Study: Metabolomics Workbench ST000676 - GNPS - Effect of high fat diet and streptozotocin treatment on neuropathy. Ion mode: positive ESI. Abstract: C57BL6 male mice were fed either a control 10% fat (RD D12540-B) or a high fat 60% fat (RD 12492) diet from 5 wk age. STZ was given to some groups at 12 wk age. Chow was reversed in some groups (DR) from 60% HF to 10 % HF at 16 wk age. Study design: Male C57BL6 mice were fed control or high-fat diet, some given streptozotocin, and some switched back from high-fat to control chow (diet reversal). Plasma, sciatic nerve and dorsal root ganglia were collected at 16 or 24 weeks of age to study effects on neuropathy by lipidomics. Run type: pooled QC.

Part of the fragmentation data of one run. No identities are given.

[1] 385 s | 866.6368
strong (>30%): 681.5798 808.5831
medium (5-30%): 184.0723 725.5435

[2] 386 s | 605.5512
strong (>30%): 605.5497
medium (5-30%): 575.3036
weak (<5%): 117.0102 265.2528 267.2678 347.1738 427.2542 428.2531 603.6194

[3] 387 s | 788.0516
strong (>30%): 603.5341
medium (5-30%): 184.0733 185.0762 647.4995
weak (<5%): 186.0789 265.2546 339.2873 352.2837 602.5239 745.4835

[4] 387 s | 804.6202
strong (>30%): 605.5488 746.5690
medium (5-30%): 184.0728
weak (<5%): 619.5535 621.4857 649.5186 745.4783 761.4384

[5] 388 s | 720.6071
strong (>30%): 184.0734 285.2431 313.2744 523.4719
medium (5-30%): 185.0760 541.4825 703.5342
weak (<5%): 186.0787 577.5171 579.5345 605.5472 718.2598

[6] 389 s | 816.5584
strong (>30%): 631.5651 675.5336 816.5649
medium (5-30%): 184.0730 758.5685

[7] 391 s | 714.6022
strong (>30%): 534.5286 696.5782 714.5931
medium (5-30%): 184.0746 250.2504 264.2675 516.5203 552.5209 573.5142 599.5072 655.4540
weak (<5%): 326.2840 389.2659 390.2705

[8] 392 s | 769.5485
strong (>30%): 580.5398 628.5262
medium (5-30%): 184.0738 185.0778 579.5349 626.5157 627.5262 710.4730 710.5002
weak (<5%): 339.2867 340.2922 341.2948 625.5161 752.5487

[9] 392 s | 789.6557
strong (>30%): 604.5374 731.6074
medium (5-30%): 184.0726 603.5374 605.5519
weak (<5%): 648.5104 730.4943

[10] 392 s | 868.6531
strong (>30%): 810.6005 868.6464
medium (5-30%): 184.0725 683.5890
weak (<5%): 682.5887 809.5803

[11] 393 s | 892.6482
strong (>30%): 707.5941 834.5939
medium (5-30%): 184.0700 632.6232 650.6335 794.6481 812.6832
weak (<5%): 614.5864 615.5598 648.6337 649.6354 706.5906 791.5518 832.5270

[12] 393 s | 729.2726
strong (>30%): 184.0721 264.2681 265.2740 266.2831 547.5397 548.5319 549.5494 566.5380 567.5505
medium (5-30%): 283.2938 549.5173 566.5550 567.5835 588.5124

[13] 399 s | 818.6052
strong (>30%): 760.5850 818.6138
medium (5-30%): 184.0731 677.5501
weak (<5%): 633.5732

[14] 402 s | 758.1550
strong (>30%): 184.0730
medium (5-30%): 185.0768
weak (<5%): 86.0986 124.9992 339.2921 726.5559 739.6076 740.5945 740.6309 755.6134 756.2005

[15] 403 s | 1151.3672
strong (>30%): 760.5825 782.5666
medium (5-30%): 184.0735 723.4903 761.6009 783.5699 1151.3580
weak (<5%): 599.5162 723.5388 761.5728 1038.7916

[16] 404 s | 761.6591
strong (>30%): 184.0727 185.0751
medium (5-30%): 125.0001 184.8563 184.9623 759.1576
weak (<5%): 86.0980 166.0629 496.3380 497.3433 505.3473 578.5223

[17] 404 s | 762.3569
strong (>30%): 184.0730 185.0761
medium (5-30%): 125.0002 186.0778 760.1560
weak (<5%): 86.0977

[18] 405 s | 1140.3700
strong (>30%): 760.5886
medium (5-30%): 184.0734 750.5435 761.6042 1140.3644
weak (<5%): 361.2626 734.5935 750.5691 761.5692 761.5804 774.5636 774.5754 782.5583 783.5892

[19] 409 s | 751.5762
strong (>30%): 361.2743 362.2780 390.2772 391.2810 610.5277
medium (5-30%): 203.1790 484.2783 485.2846 609.5227 733.5308
weak (<5%): 292.2995 293.3022 388.2948 749.1418

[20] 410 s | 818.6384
strong (>30%): 760.5841 818.6317
medium (5-30%): 184.0732 677.5485
weak (<5%): 633.5829

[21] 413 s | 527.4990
strong (>30%): 285.2443 313.2776 509.4971 527.5051
weak (<5%): 57.0749 85.1039 99.1234 109.1024 509.5398

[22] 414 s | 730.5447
strong (>30%): 550.5505 568.5663 589.5385 712.5964
medium (5-30%): 264.2689 265.2727 266.2766 284.2971 385.2767 532.5419 549.5454
weak (<5%): 184.0726 339.2856 588.5334

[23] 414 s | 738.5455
strong (>30%): 738.5491
medium (5-30%): 361.2742 378.2801 597.5262
weak (<5%): 262.2487 263.2528 269.2274 280.2961 339.2917 349.2745 484.2882 558.5631 576.5532 720.5535

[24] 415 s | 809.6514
strong (>30%): 809.6498
medium (5-30%): 184.0731
weak (<5%): 124.9999 604.5405 626.5209 750.5145 791.6395 807.0691

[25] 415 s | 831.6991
strong (>30%): 831.6912
medium (5-30%): 184.0727 603.5317 646.5806 744.5532
weak (<5%): 467.3593 633.6309 648.5576 651.6438 669.6586 748.5750 772.5468 813.6857

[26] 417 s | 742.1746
strong (>30%): 562.5417 601.5220 627.5355 683.4958 724.6080
medium (5-30%): 184.0691 269.2210 278.2852 341.3091 363.2736 421.2708 600.5421 603.5388 724.5847

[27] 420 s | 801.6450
strong (>30%): 184.0727 219.1739
medium (5-30%): 185.0753 339.2917 577.5061 586.5496 604.5760 658.5831 660.5887 714.5391 766.6216 784.5236 784.6154 784.6502

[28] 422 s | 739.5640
strong (>30%): 361.2747 362.2762 378.2781 379.2799 598.5304
medium (5-30%): 203.1804 293.2785 484.2834 485.2826 720.5762 721.5338
weak (<5%): 95.0898 269.2245 624.5279

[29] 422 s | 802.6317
strong (>30%): 413.3058 744.5929
medium (5-30%): 184.0740 390.2769 522.3535 603.5344 661.5583
weak (<5%): 292.3037 415.3242 536.3045 627.5314 640.6323 742.5598 770.5931

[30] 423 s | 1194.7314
strong (>30%): 1183.3860 1183.7219
medium (5-30%): 937.1091 1087.6687 1120.3610 1120.6991 1178.0452 1184.0548 1189.0554 1189.3915
weak (<5%): 289.1520 993.6489 1050.7009 1139.6971

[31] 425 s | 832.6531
strong (>30%): 774.5994 832.6477
medium (5-30%): 184.0729
weak (<5%): 633.5789 649.5201 747.6143 773.5110

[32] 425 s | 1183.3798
strong (>30%): 1120.3569 1120.6996 1183.3787
medium (5-30%): 289.1509 614.3246 937.1034 993.6523 1050.1899 1087.6685 1123.7268 1173.2562 1173.7596 1177.7126 1178.0485

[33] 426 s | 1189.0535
strong (>30%): 1120.6946 1183.3843 1183.7179
medium (5-30%): 289.1517 993.6462 1014.5652 1050.6781 1087.6757 1120.3527 1173.2705 1177.6998 1178.0370 1184.0677
weak (<5%): 1189.0586

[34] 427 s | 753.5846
strong (>30%): 364.2613 365.2645 389.3053 390.3092 612.5421
medium (5-30%): 513.3145
weak (<5%): 266.2842 267.2863 279.2667 280.2706 363.2902 512.3140 611.5388 735.5455

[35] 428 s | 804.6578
strong (>30%): 746.6061
medium (5-30%): 184.0731 804.6483
weak (<5%): 619.5756 703.5441

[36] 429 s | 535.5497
strong (>30%): 264.2686 265.2719
medium (5-30%): 252.2689 253.2713 282.2788 283.2817 505.5148 517.5139
weak (<5%): 270.2773 271.2801 533.8188

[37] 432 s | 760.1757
strong (>30%): 184.0739
medium (5-30%): 185.0765
weak (<5%): 86.0990 125.0002 741.6268 742.6331 758.1982

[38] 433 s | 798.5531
strong (>30%): 600.5709 618.5803 780.6348
medium (5-30%): 264.2692 588.5718
weak (<5%): 184.0735 185.0778 252.2693 282.2795 602.5847 636.5948 657.5768

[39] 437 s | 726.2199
strong (>30%): 339.2875 388.2684 585.5212
medium (5-30%): 337.2695 390.2724 390.2898 462.2859 563.5417 584.5480 585.5538 683.4559 683.4935
weak (<5%): 339.3099 392.2880

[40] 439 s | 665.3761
strong (>30%): 567.2634 623.3255 665.3697
medium (5-30%): 159.0813 215.1433 271.2039 279.1166 335.1758 361.0997 511.2112 605.3223 648.5492
weak (<5%): 241.0645 485.2971

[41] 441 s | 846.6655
strong (>30%): 788.6145
medium (5-30%): 184.0732 846.6591
weak (<5%): 661.5996

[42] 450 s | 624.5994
strong (>30%): 588.5709 606.5826
medium (5-30%): 59.0633 236.2363 250.2515 252.2716 264.2649 353.2602 381.3015 576.5554 606.6229
weak (<5%): 327.2519 379.2860 607.5006

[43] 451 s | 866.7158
strong (>30%): 866.7131
medium (5-30%): 628.6022 790.6553 808.6609
weak (<5%): 59.0635 184.0732 262.2511 264.2680 610.5923 646.6102 863.9304

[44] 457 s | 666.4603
strong (>30%): 666.4659
medium (5-30%): 496.2715 497.2714 498.2722 553.3319 554.3392 609.3945 610.3980
weak (<5%): 385.1461 440.2062 441.2109 442.2093 552.3289 648.6243

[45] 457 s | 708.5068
strong (>30%): 663.4509 708.5121
medium (5-30%): 495.2651 551.3271 607.3915
weak (<5%): 327.0802 383.1523 439.2073 567.5551 667.2413

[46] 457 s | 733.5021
strong (>30%): 340.2919 341.2961 733.5024
medium (5-30%): 71.0625 184.0735 339.2856 342.3028 368.3232 392.2932 393.2968 394.2986 395.3008 590.5679 592.5605

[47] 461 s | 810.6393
strong (>30%): 630.6172 648.6273
medium (5-30%): 751.5776
weak (<5%): 184.0719 264.2679 265.2720 266.2812 282.2825 284.2961 612.6029 627.5817 629.6009 669.6028 792.6653

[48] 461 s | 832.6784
strong (>30%): 774.6320 832.6740
medium (5-30%): 184.0744 647.5940 730.5833 731.5826
weak (<5%): 339.2826 386.2789 392.2852 590.5458 590.5706 772.5029 815.6895 830.0179

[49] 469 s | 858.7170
strong (>30%): 858.7061
medium (5-30%): 673.6113 782.6511 800.6554
weak (<5%): 59.0626 184.0714 602.5855 603.5264 620.6039 744.5499 757.5742 798.5330

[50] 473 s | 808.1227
strong (>30%): 262.2514 628.6018
medium (5-30%): 250.2554 264.2687 280.2716 419.3501 616.5930 630.6168 646.6105
weak (<5%): 366.3731 384.3706 666.5873 667.6042 806.0874

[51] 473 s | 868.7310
strong (>30%): 792.6691 868.7314
medium (5-30%): 630.6170 810.6804
weak (<5%): 59.0633 264.2681 612.6045 648.6297 865.9548

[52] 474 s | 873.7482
strong (>30%): 688.6282 815.6970
medium (5-30%): 184.0726 873.7379
weak (<5%): 687.6219 689.6432 767.6626 785.6661 816.6526

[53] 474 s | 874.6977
strong (>30%): 689.6418 816.6485
medium (5-30%): 184.0733
weak (<5%): 815.6992

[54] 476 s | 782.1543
strong (>30%): 391.3215 392.2906 641.5877
medium (5-30%): 184.0732 264.2677 364.2729 388.2598 390.2799 393.3370 395.3576 419.3550 514.3307 602.5848
weak (<5%): 307.3033

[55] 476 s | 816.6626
strong (>30%): 184.0732 798.6733
medium (5-30%): 124.9999 185.0758 618.6088 636.6207 814.0707
weak (<5%): 86.0979 264.2694 265.2721 606.6114 617.6001 635.6157 654.6356

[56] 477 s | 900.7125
strong (>30%): 842.6627 900.7109
medium (5-30%): 184.0736 715.6592

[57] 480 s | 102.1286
strong (>30%): 60.0474 102.1283
medium (5-30%): 60.0839
weak (<5%): 58.0680 61.0681 74.1001 84.0826

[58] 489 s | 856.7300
strong (>30%): 184.0730 618.6173 780.6714 838.7009
medium (5-30%): 59.0631 264.2688 600.6091 636.6254 658.6347 659.5883 676.6540 694.6686 796.5583 798.6742

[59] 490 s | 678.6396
strong (>30%): 381.3044 407.3144 573.4865 678.6450
medium (5-30%): 291.2305 379.2867 383.3242 405.3027 573.4656 573.5035 573.5219 660.6154 661.4661 661.5271

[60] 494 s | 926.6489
strong (>30%): 868.6732 926.6553
medium (5-30%): 448.3447 508.3659 866.6321
weak (<5%): 184.0725 506.7627 520.3746 568.3842 628.4098 865.9321 923.7011

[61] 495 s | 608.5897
strong (>30%): 264.2695 590.5870
medium (5-30%): 250.2534 252.2655 282.2833 560.5812 572.5787 608.5848
weak (<5%): 236.2376 238.2513 268.2636 326.3347 339.2856 552.3212

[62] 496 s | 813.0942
strong (>30%): 264.2664 632.6279 650.6422 794.6862
medium (5-30%): 184.0724 265.2718 266.2806 614.6154 630.6168 631.6212 634.6353 651.6486 795.6846
weak (<5%): 620.6210

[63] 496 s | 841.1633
strong (>30%): 184.0732 841.1649
medium (5-30%): 822.7097 823.7054
weak (<5%): 124.9980 614.6225 657.5730 660.6588 778.6030 781.5977 781.6323 782.5867 815.7203 837.6771

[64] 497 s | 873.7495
strong (>30%): 815.6990
medium (5-30%): 184.0735 688.6314 873.7455
weak (<5%): 797.6846

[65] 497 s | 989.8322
strong (>30%): 815.6970
medium (5-30%): 184.0725
weak (<5%): 797.6869

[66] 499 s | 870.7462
strong (>30%): 184.0733 632.6323 794.6845
medium (5-30%): 59.0638 264.2687 614.6213 650.6410 812.6954 867.9225

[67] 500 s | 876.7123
strong (>30%): 691.6481 818.6611
medium (5-30%): 184.0729 689.6442 690.6426
weak (<5%): 577.5248 817.6219

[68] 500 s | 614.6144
strong (>30%): 264.2685 313.2737 579.5318 614.6204
medium (5-30%): 327.2909 341.3048
weak (<5%): 239.2385 257.2458 285.2776 368.3943 597.5456

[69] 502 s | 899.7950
strong (>30%): 794.6834 899.7957
medium (5-30%): 614.6237 632.6297 812.6895
weak (<5%): 88.1124 264.2671 650.6448 714.6412 795.6701 823.7217 839.6985 841.6846 841.7271

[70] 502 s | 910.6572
strong (>30%): 492.3696 910.6597
medium (5-30%): 432.3441 850.6474
weak (<5%): 158.9942 491.4364 552.3679 552.3929 552.4080 612.3913 612.4213 814.7018 844.6876 907.7498

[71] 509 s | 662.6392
strong (>30%): 662.6354
medium (5-30%): 264.2691 341.3058 644.6276
weak (<5%): 252.2681 282.2876 361.2787 607.3889 627.5286 632.6174 632.6371 644.6630 645.5178 645.5543

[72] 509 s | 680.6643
strong (>30%): 407.3145 575.5016 607.3879 663.4517
medium (5-30%): 381.2988 383.3142 409.3324 495.2657 551.3247 662.6465 680.6608
weak (<5%): 59.0623 263.2368 439.2032

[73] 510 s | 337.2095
strong (>30%): 59.0634 337.2143
medium (5-30%): 279.0938
weak (<5%): 236.1350

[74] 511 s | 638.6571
strong (>30%): 603.5413 621.3071 638.6520
medium (5-30%): 59.0624 337.2620 339.2859 339.3028 341.3069 509.1838 565.2369 565.2611 603.5032 620.5799 620.6110

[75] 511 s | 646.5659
strong (>30%): 264.2667 278.2845 361.2732 628.6348
medium (5-30%): 252.2693 282.2784 296.2946 382.4061 629.5428
weak (<5%): 266.2904 268.3006 269.2230 280.2624 292.3008

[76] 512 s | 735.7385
strong (>30%): 184.0741 282.2805 339.2878 653.5511 718.5323
medium (5-30%): 88.1153 185.0757 308.2910 630.6097 630.6291 634.6470 700.5190 717.7410 718.7195

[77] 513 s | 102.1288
strong (>30%): 60.0471 102.1277
medium (5-30%): 60.0836
weak (<5%): 53.0053 57.0738 58.0691 61.0674 72.0831 74.0981 84.0843

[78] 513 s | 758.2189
strong (>30%): 758.2202
medium (5-30%): 281.0510 341.0164 429.0894 503.1066
weak (<5%): 147.0655 184.0722 207.0323 221.0844 326.9665 339.2887 355.0709 367.3229 415.0358

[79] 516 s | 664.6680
strong (>30%): 496.2704 552.3303 608.3940 646.6445 664.6701
medium (5-30%): 264.2687 341.3050 439.2068 440.2122 495.2664 551.3358 628.6399 629.5468 647.5515

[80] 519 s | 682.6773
strong (>30%): 665.4572 682.6818
medium (5-30%): 496.2638 497.2806 553.3352 608.4028 609.3977 664.6664
weak (<5%): 59.0636 440.2040 497.2578 552.3261 553.3135 633.6011

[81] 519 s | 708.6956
strong (>30%): 708.6896
medium (5-30%): 59.0633 607.3867 663.4538 690.6730
weak (<5%): 409.3213 410.3193 495.2863 551.3172 551.3334 603.5098 649.6311 691.4933 691.5445

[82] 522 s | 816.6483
strong (>30%): 184.0727 675.6273
weak (<5%): 185.0756 631.5641 636.6479 636.6691 653.6618 654.6638 798.7004

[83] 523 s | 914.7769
strong (>30%): 914.7642
medium (5-30%): 854.5913 856.6971
weak (<5%): 618.6275 636.6539 813.6422 821.6111 827.5551 838.7180 854.7031 856.7395 856.7590 880.6725 880.7073

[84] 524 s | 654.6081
strong (>30%): 339.2860 619.5681
medium (5-30%): 311.2432 353.3071 355.3240 381.2942 383.3591 581.2393 636.6334 637.2927 637.3122 637.3355 637.5897
weak (<5%): 411.3783

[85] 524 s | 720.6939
strong (>30%): 421.3317 423.3461 601.5211 605.5481
medium (5-30%): 341.3031 342.3089 417.3342 418.3347 419.3414 579.5406 685.5937 703.4866 703.5792 703.6105

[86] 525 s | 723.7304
strong (>30%): 663.4524 706.5061
medium (5-30%): 59.0625 495.2599 551.3315 580.3677 607.3671 607.3918 664.4686 723.7309
weak (<5%): 88.1124 417.3284 603.5341

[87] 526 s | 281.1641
strong (>30%): 149.0232 150.0266 151.0288
medium (5-30%): 206.0912 207.0924 281.1652
weak (<5%): 65.0406 93.0340 121.0300 122.0318 123.0340 205.0903

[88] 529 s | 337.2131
strong (>30%): 59.0631 337.2106
medium (5-30%): 212.1271
weak (<5%): 127.0790 193.1229 279.0945

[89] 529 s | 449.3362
strong (>30%): 59.0633 449.3378
weak (<5%): 293.0023

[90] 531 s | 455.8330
strong (>30%): 321.2104 455.8332
medium (5-30%): 407.3166
weak (<5%): 162.9438 163.0159 319.1895 322.2180 339.2188 407.3366 435.3142 445.2687

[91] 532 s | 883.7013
strong (>30%): 872.7083
medium (5-30%): 184.0730 711.6222 835.6160 873.7162 883.6951
weak (<5%): 689.6470
